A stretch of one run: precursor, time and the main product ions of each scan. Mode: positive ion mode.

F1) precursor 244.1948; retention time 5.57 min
{55.055 | 10; 57.071 | 6; 67.055 | 5; 69.071 | 12; 71.087 | 3; 79.056 | 5; 81.071 | 15; 83.087 | 13; 93.071 | 9; 95.087 | 12; 97.066 | 4; 97.103 | 10; 107.087 | 9; 109.103 | 3; 111.082 | 5; 121.103 | 10; 123.082 | 2; 124.114 | 4; 138.130 | 2; 163.151 | 11; 167.109 | 2; 173.134 | 4; 180.177 | 22; 181.162 | 6; 198.189 | 3; 208.173 | 3; 226.184 | 100}

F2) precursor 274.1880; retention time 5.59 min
{55.055 | 18; 57.035 | 10; 67.055 | 36; 69.071 | 24; 71.050 | 16; 79.056 | 8; 81.071 | 95; 83.087 | 21; 85.066 | 7; 89.917 | 6; 91.056 | 15; 93.071 | 17; 95.087 | 85; 97.066 | 6; 97.103 | 8; 101.062 | 7; 105.072 | 15; 109.103 | 9; 111.082 | 7; 113.062 | 7; 119.088 | 26; 121.103 | 7; 123.083 | 8; 133.103 | 16; 135.119 | 20; 137.135 | 100; 161.135 | 49; 169.107 | 10; 179.146 | 45; 229.129 | 9; 239.169 | 10; 257.162 | 50}

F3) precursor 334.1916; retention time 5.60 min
{55.019 | 6; 55.055 | 15; 57.035 | 22; 59.050 | 18; 67.055 | 17; 69.035 | 6; 69.071 | 31; 71.050 | 11; 73.066 | 9; 79.056 | 20; 81.071 | 13; 85.030 | 11; 85.066 | 6; 91.056 | 12; 93.071 | 9; 95.051 | 5; 95.087 | 30; 97.066 | 100; 99.046 | 17; 101.061 | 63; 109.067 | 21; 109.103 | 6; 111.046 | 12; 111.082 | 19; 113.062 | 49; 115.077 | 10; 121.067 | 11; 123.083 | 13; 125.062 | 9; 131.072 | 11; 137.099 | 5; 149.062 | 24; 167.073 | 8; 169.089 | 6; 171.104 | 10; 334.191 | 11}

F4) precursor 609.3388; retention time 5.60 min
{56.025 | 3; 79.060 | 3; 83.087 | 5; 106.067 | 10; 108.083 | 32; 126.094 | 4; 142.831 | 3; 148.078 | 52; 150.094 | 32; 153.031 | 3; 166.089 | 100; 167.093 | 5; 168.105 | 43; 176.912 | 3; 180.104 | 14; 273.164 | 6; 275.179 | 6; 291.175 | 41; 293.191 | 41; 380.904 | 3; 466.246 | 5; 591.331 | 6}

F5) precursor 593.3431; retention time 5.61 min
{55.055 | 3; 83.087 | 3; 120.083 | 3; 121.091 | 3; 136.078 | 12; 164.073 | 14; 180.105 | 8; 211.126 | 13; 212.134 | 8; 225.142 | 12; 269.133 | 4; 270.141 | 7; 271.149 | 9; 283.149 | 5; 285.164 | 36; 301.160 | 2; 303.175 | 3; 343.171 | 51; 344.178 | 100; 345.179 | 3; 468.256 | 17; 469.265 | 10; 593.342 | 83}

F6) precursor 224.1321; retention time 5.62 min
{53.040 | 3; 58.066 | 15; 60.082 | 8; 72.938 | 2; 77.040 | 3; 79.055 | 23; 91.056 | 17; 93.071 | 71; 95.051 | 6; 96.940 | 1; 97.970 | 2; 103.056 | 4; 105.047 | 4; 113.966 | 7; 119.051 | 9; 121.067 | 24; 141.961 | 3; 155.977 | 4; 159.972 | 5; 165.057 | 36; 177.959 | 3; 200.976 | 3; 224.132 | 100}

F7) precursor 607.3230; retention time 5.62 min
{106.067 | 10; 107.075 | 3; 124.078 | 5; 136.114 | 2; 148.078 | 49; 166.089 | 100; 180.105 | 15; 273.163 | 7; 291.175 | 36; 303.175 | 8; 359.165 | 2; 359.854 | 3}

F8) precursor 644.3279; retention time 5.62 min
{55.055 | 5; 83.087 | 6; 93.072 | 3; 108.082 | 3; 120.083 | 9; 121.091 | 3; 124.078 | 7; 126.093 | 5; 132.083 | 7; 134.098 | 6; 138.094 | 8; 148.078 | 23; 160.077 | 3; 162.094 | 100; 163.098 | 3; 166.089 | 10; 178.088 | 3; 180.105 | 73; 181.109 | 11; 188.073 | 5; 206.084 | 51; 216.105 | 6; 224.095 | 3; 248.094 | 3; 262.111 | 6; 280.122 | 5; 303.174 | 3; 308.119 | 3; 394.348 | 3; 419.223 | 6; 433.204 | 4; 450.855 | 2; 501.232 | 4; 519.243 | 21; 626.312 | 3; 644.329 | 26}

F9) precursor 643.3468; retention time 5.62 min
{55.055 | 3; 120.082 | 5; 121.090 | 2; 124.078 | 6; 126.093 | 4; 138.093 | 7; 148.078 | 3; 150.094 | 4; 162.094 | 25; 163.098 | 4; 166.089 | 6; 180.105 | 100; 206.084 | 11; 216.105 | 5; 244.099 | 2; 262.111 | 3; 280.122 | 4; 303.174 | 11; 305.190 | 8; 308.117 | 7; 400.228 | 5; 435.216 | 2; 482.237 | 2; 625.334 | 2}

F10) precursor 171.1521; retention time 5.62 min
{55.055 | 25; 72.046 | 100; 76.008 | 3; 83.087 | 34; 89.072 | 96; 100.114 | 6; 107.953 | 4; 111.082 | 6; 113.062 | 5; 125.088 | 4; 125.098 | 5; 128.046 | 4; 130.969 | 4; 148.979 | 8; 171.152 | 78}

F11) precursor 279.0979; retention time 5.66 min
{57.071 | 4; 149.026 | 61; 173.054 | 3; 201.050 | 29; 219.060 | 38; 279.098 | 100}

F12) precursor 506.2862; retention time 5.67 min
{55.055 | 6; 67.055 | 6; 79.055 | 6; 81.071 | 9; 83.051 | 5; 85.066 | 6; 91.056 | 6; 93.071 | 12; 95.087 | 13; 96.966 | 5; 99.046 | 9; 101.062 | 6; 105.072 | 11; 107.087 | 10; 119.088 | 11; 133.103 | 10; 135.119 | 6; 145.103 | 15; 147.119 | 7; 157.104 | 6; 159.119 | 13; 173.135 | 7; 185.136 | 7; 186.104 | 6; 199.151 | 10; 213.168 | 8; 215.182 | 6; 227.183 | 6; 355.269 | 100; 373.280 | 76}

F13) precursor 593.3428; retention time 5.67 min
{55.055 | 3; 83.087 | 2; 120.083 | 3; 121.091 | 3; 126.093 | 2; 136.078 | 12; 164.073 | 14; 180.105 | 8; 211.127 | 11; 212.134 | 9; 225.142 | 9; 269.132 | 3; 270.140 | 7; 271.147 | 10; 283.149 | 6; 285.164 | 33; 301.159 | 2; 303.174 | 3; 343.170 | 54; 344.177 | 100; 345.178 | 7; 468.257 | 15; 469.263 | 9; 593.342 | 79}

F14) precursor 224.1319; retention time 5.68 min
{53.040 | 3; 58.066 | 15; 60.082 | 9; 77.040 | 3; 79.055 | 20; 91.056 | 19; 93.071 | 69; 95.051 | 6; 103.056 | 2; 105.047 | 3; 113.965 | 5; 119.051 | 8; 121.067 | 22; 131.976 | 2; 141.961 | 2; 155.977 | 3; 159.971 | 2; 165.057 | 39; 177.958 | 2; 200.975 | 2; 224.131 | 100}

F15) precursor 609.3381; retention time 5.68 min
{55.055 | 3; 64.942 | 3; 83.087 | 9; 106.067 | 9; 108.082 | 29; 124.077 | 5; 126.093 | 4; 136.078 | 5; 148.078 | 50; 150.094 | 28; 166.089 | 100; 168.104 | 39; 180.105 | 13; 181.108 | 4; 217.992 | 4; 273.164 | 7; 275.181 | 4; 291.175 | 30; 293.190 | 42; 303.172 | 7; 341.155 | 5; 347.166 | 4; 359.167 | 8; 484.252 | 10; 591.327 | 9}

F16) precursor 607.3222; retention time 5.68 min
{89.917 | 3; 96.132 | 3; 106.067 | 9; 116.881 | 3; 124.078 | 18; 136.114 | 4; 148.078 | 56; 164.073 | 3; 166.089 | 100; 180.105 | 74; 245.133 | 6; 273.163 | 4; 287.144 | 6; 291.175 | 40; 301.161 | 5; 303.175 | 22; 305.154 | 12; 309.738 | 4; 359.165 | 10; 478.177 | 4; 482.237 | 8; 589.312 | 5}

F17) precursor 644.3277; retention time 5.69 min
{55.055 | 3; 83.087 | 4; 120.083 | 9; 124.077 | 13; 126.093 | 4; 132.083 | 4; 134.099 | 4; 138.093 | 8; 148.078 | 31; 149.837 | 3; 150.094 | 4; 162.094 | 74; 163.099 | 4; 166.089 | 9; 176.110 | 3; 180.105 | 100; 181.108 | 17; 188.073 | 6; 206.085 | 41; 216.105 | 13; 234.115 | 3; 262.112 | 7; 280.122 | 11; 303.175 | 8; 305.191 | 5; 306.101 | 6; 306.194 | 3; 371.205 | 3; 419.224 | 16; 433.203 | 12; 519.243 | 12; 626.317 | 7; 644.326 | 26}

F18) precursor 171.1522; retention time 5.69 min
{55.055 | 22; 58.958 | 3; 72.046 | 94; 83.087 | 26; 89.072 | 80; 89.941 | 4; 93.072 | 4; 100.114 | 8; 104.921 | 3; 107.087 | 4; 111.083 | 6; 113.062 | 4; 160.067 | 4; 171.152 | 100}

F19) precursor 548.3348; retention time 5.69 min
{55.056 | 6; 67.056 | 6; 79.056 | 6; 81.071 | 19; 83.087 | 6; 93.071 | 11; 95.087 | 13; 105.071 | 10; 107.087 | 21; 109.103 | 28; 121.103 | 7; 133.103 | 10; 145.103 | 25; 149.135 | 6; 157.104 | 9; 159.120 | 24; 161.135 | 7; 163.114 | 6; 171.120 | 9; 173.135 | 12; 185.136 | 11; 211.151 | 9; 253.198 | 9; 269.192 | 8; 321.226 | 6; 379.306 | 22; 397.315 | 88; 415.326 | 100; 433.336 | 9; 468.376 | 85}

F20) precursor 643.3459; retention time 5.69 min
{55.055 | 3; 83.087 | 4; 120.082 | 5; 121.091 | 3; 122.098 | 2; 124.077 | 4; 126.024 | 3; 126.093 | 4; 138.094 | 5; 148.078 | 3; 162.094 | 23; 166.089 | 6; 180.105 | 100; 206.085 | 9; 207.089 | 3; 208.989 | 3; 216.105 | 5; 262.112 | 5; 303.174 | 11; 305.190 | 4; 306.103 | 3; 308.116 | 5; 340.208 | 2; 356.093 | 2; 400.230 | 4; 447.337 | 2; 500.243 | 3; 532.977 | 2; 573.676 | 3}

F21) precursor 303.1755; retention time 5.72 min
{52.985 | 3; 97.066 | 5; 99.046 | 4; 108.083 | 4; 120.083 | 4; 124.078 | 19; 137.062 | 5; 138.094 | 5; 148.078 | 7; 166.089 | 11; 180.105 | 37; 200.097 | 3; 214.113 | 5; 215.121 | 11; 215.158 | 4; 226.124 | 4; 228.129 | 7; 229.137 | 5; 243.153 | 71; 244.155 | 4; 303.174 | 100}

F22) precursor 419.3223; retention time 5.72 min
{57.071 | 35; 71.087 | 100; 85.103 | 47; 106.848 | 5; 121.030 | 6; 123.083 | 5; 127.150 | 9; 135.853 | 4; 149.026 | 90; 321.718 | 5}

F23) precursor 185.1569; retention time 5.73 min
{57.936 | 4; 58.944 | 11; 61.030 | 10; 67.055 | 8; 69.071 | 23; 74.939 | 6; 75.947 | 4; 81.071 | 17; 83.087 | 13; 84.947 | 4; 85.066 | 25; 93.071 | 4; 95.087 | 5; 97.066 | 6; 98.963 | 4; 100.969 | 9; 107.087 | 14; 109.067 | 4; 109.103 | 18; 114.958 | 34; 115.956 | 7; 115.966 | 19; 116.974 | 91; 117.982 | 100; 121.103 | 9; 123.119 | 62; 126.970 | 5; 127.114 | 4; 132.969 | 13; 133.976 | 4; 139.990 | 7; 143.962 | 6; 149.135 | 10; 161.972 | 17; 162.971 | 4; 167.146 | 18}

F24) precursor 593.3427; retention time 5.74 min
{55.055 | 3; 83.087 | 3; 120.083 | 3; 121.090 | 3; 136.078 | 14; 164.073 | 14; 180.105 | 6; 211.126 | 15; 212.134 | 8; 225.142 | 10; 269.132 | 4; 270.140 | 7; 271.148 | 8; 283.148 | 5; 285.164 | 32; 343.170 | 54; 344.177 | 100; 345.177 | 5; 468.256 | 16; 469.263 | 10; 593.342 | 92}

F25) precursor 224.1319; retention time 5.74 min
{53.040 | 2; 58.066 | 14; 60.082 | 9; 77.040 | 2; 79.055 | 22; 91.056 | 21; 93.071 | 71; 95.051 | 3; 103.056 | 3; 105.047 | 3; 113.965 | 4; 119.051 | 6; 121.067 | 23; 132.961 | 2; 137.967 | 2; 141.960 | 3; 155.977 | 3; 159.971 | 4; 165.057 | 40; 191.955 | 2; 200.975 | 3; 224.131 | 100}

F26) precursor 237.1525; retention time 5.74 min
{50.908 | 5; 67.055 | 6; 89.053 | 5; 95.087 | 8; 107.088 | 7; 119.087 | 10; 121.103 | 6; 123.082 | 33; 135.119 | 17; 136.091 | 6; 137.098 | 43; 144.096 | 8; 159.119 | 32; 161.098 | 15; 172.980 | 9; 177.130 | 25; 179.109 | 100; 201.130 | 8; 237.152 | 11}

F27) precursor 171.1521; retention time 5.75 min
{55.055 | 28; 72.046 | 100; 83.087 | 29; 89.072 | 92; 100.113 | 6; 102.898 | 3; 111.082 | 6; 113.061 | 5; 129.068 | 4; 148.979 | 7; 171.152 | 89}

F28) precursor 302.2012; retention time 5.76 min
{55.055 | 15; 69.035 | 12; 95.087 | 18; 97.066 | 43; 97.971 | 12; 99.046 | 82; 101.062 | 18; 109.067 | 16; 113.061 | 22; 118.022 | 11; 121.103 | 11; 123.082 | 16; 127.077 | 24; 127.109 | 11; 157.089 | 36; 162.072 | 10; 167.109 | 29; 174.131 | 12; 190.801 | 11; 227.122 | 21; 243.153 | 100; 246.784 | 11; 285.174 | 11; 287.143 | 56; 302.200 | 20}

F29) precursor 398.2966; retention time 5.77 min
{71.924 | 3; 83.087 | 6; 92.864 | 4; 93.072 | 6; 95.087 | 7; 105.072 | 5; 107.088 | 6; 109.103 | 5; 119.087 | 6; 121.103 | 7; 143.088 | 8; 145.104 | 17; 147.119 | 4; 157.104 | 6; 159.120 | 12; 171.120 | 8; 197.135 | 6; 199.151 | 7; 245.155 | 5; 253.199 | 53; 273.137 | 5; 302.320 | 4; 309.226 | 5; 316.869 | 4; 327.237 | 100; 345.247 | 54; 363.258 | 7}

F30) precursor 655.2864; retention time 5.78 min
{65.000 | 3; 70.988 | 3; 156.035 | 4; 156.993 | 3; 246.166 | 4; 417.938 | 4; 464.225 | 9; 523.241 | 11; 533.584 | 4; 537.253 | 7; 596.272 | 17; 655.287 | 100}

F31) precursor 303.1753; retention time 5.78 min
{74.928 | 4; 97.066 | 5; 107.087 | 6; 120.083 | 9; 121.090 | 6; 124.078 | 24; 137.062 | 8; 148.078 | 7; 166.088 | 8; 180.105 | 50; 202.868 | 6; 213.107 | 6; 215.121 | 11; 215.157 | 6; 228.129 | 11; 243.153 | 67; 244.155 | 8; 258.983 | 5; 303.175 | 100}

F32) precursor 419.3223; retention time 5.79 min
{51.047 | 4; 57.071 | 45; 59.953 | 4; 71.087 | 100; 85.102 | 49; 121.030 | 5; 127.150 | 8; 149.026 | 84; 168.933 | 5; 169.896 | 6; 323.767 | 5; 352.869 | 6; 377.814 | 6}

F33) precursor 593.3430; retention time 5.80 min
{55.055 | 2; 83.087 | 4; 120.082 | 3; 121.091 | 3; 126.093 | 2; 136.078 | 12; 164.073 | 13; 166.088 | 2; 180.105 | 6; 211.126 | 13; 212.134 | 9; 225.142 | 9; 269.134 | 5; 270.140 | 6; 271.148 | 9; 283.148 | 7; 285.164 | 37; 343.170 | 53; 344.178 | 100; 345.178 | 3; 468.257 | 11; 469.263 | 9; 593.342 | 91}

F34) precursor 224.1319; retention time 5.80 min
{53.040 | 2; 58.066 | 14; 60.082 | 7; 72.938 | 1; 77.040 | 3; 79.055 | 22; 91.056 | 19; 93.071 | 67; 95.050 | 5; 103.056 | 3; 105.046 | 2; 113.965 | 8; 119.051 | 7; 121.067 | 24; 134.842 | 2; 141.961 | 3; 155.977 | 2; 159.972 | 4; 165.057 | 36; 200.975 | 4; 224.132 | 100}

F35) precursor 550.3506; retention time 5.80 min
{67.055 | 13; 69.071 | 11; 81.071 | 25; 83.087 | 6; 93.071 | 15; 95.087 | 18; 105.072 | 15; 107.087 | 18; 109.103 | 16; 119.087 | 17; 121.103 | 7; 127.114 | 8; 131.088 | 8; 133.103 | 10; 143.088 | 5; 145.104 | 19; 147.119 | 8; 157.103 | 8; 159.119 | 14; 173.135 | 5; 185.136 | 5; 187.151 | 5; 197.136 | 5; 199.151 | 8; 213.167 | 17; 215.183 | 5; 225.166 | 5; 227.184 | 11; 239.183 | 5; 253.199 | 6; 255.215 | 9; 363.308 | 7; 381.320 | 55; 399.331 | 100; 417.342 | 90; 435.356 | 7}

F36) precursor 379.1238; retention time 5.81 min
{69.998 | 3; 99.046 | 4; 102.930 | 3; 107.051 | 21; 112.123 | 4; 117.060 | 3; 147.046 | 10; 153.021 | 12; 165.021 | 100; 183.032 | 31; 183.047 | 6; 273.080 | 17; 285.080 | 35; 305.320 | 4; 306.046 | 5; 354.721 | 4; 379.123 | 23}

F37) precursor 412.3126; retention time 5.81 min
{67.056 | 3; 79.055 | 4; 81.071 | 10; 83.086 | 3; 93.071 | 6; 95.087 | 4; 105.072 | 9; 107.087 | 11; 109.103 | 4; 119.087 | 9; 121.103 | 8; 131.087 | 5; 133.103 | 6; 143.084 | 3; 143.086 | 3; 145.103 | 7; 147.120 | 4; 149.099 | 4; 157.104 | 5; 159.119 | 11; 171.120 | 13; 173.135 | 7; 182.842 | 3; 187.151 | 5; 199.151 | 5; 213.130 | 8; 213.167 | 12; 245.158 | 6; 259.170 | 3; 279.238 | 4; 281.231 | 8; 305.234 | 4; 323.242 | 9; 324.393 | 4; 341.253 | 100; 359.264 | 49}

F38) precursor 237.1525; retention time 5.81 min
{58.069 | 3; 61.005 | 3; 67.055 | 4; 95.087 | 9; 105.071 | 3; 107.065 | 3; 107.088 | 4; 109.103 | 6; 111.083 | 4; 113.943 | 3; 119.088 | 8; 123.082 | 22; 125.097 | 4; 133.104 | 7; 135.119 | 19; 136.091 | 8; 137.098 | 43; 144.096 | 5; 159.120 | 33; 161.099 | 14; 177.131 | 20; 179.110 | 100; 237.153 | 5}

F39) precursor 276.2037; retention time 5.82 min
{55.055 | 18; 57.035 | 5; 57.071 | 15; 59.050 | 6; 61.012 | 27; 67.055 | 8; 69.071 | 19; 71.086 | 7; 79.055 | 6; 81.071 | 14; 83.087 | 30; 87.979 | 4; 93.071 | 12; 95.050 | 5; 95.087 | 9; 96.964 | 4; 97.067 | 8; 97.103 | 14; 107.087 | 23; 111.082 | 11; 114.027 | 5; 115.077 | 5; 121.103 | 12; 125.098 | 7; 138.983 | 5; 139.114 | 6; 163.151 | 40; 181.162 | 30; 199.172 | 12; 259.177 | 100}

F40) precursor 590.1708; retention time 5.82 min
{61.917 | 4; 105.129 | 4; 108.083 | 6; 164.073 | 6; 333.187 | 6; 471.132 | 11; 472.141 | 22; 499.236 | 5; 506.805 | 7; 531.156 | 34; 590.171 | 100}

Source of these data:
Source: Mus musculus
Acquired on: Q Exactive
Study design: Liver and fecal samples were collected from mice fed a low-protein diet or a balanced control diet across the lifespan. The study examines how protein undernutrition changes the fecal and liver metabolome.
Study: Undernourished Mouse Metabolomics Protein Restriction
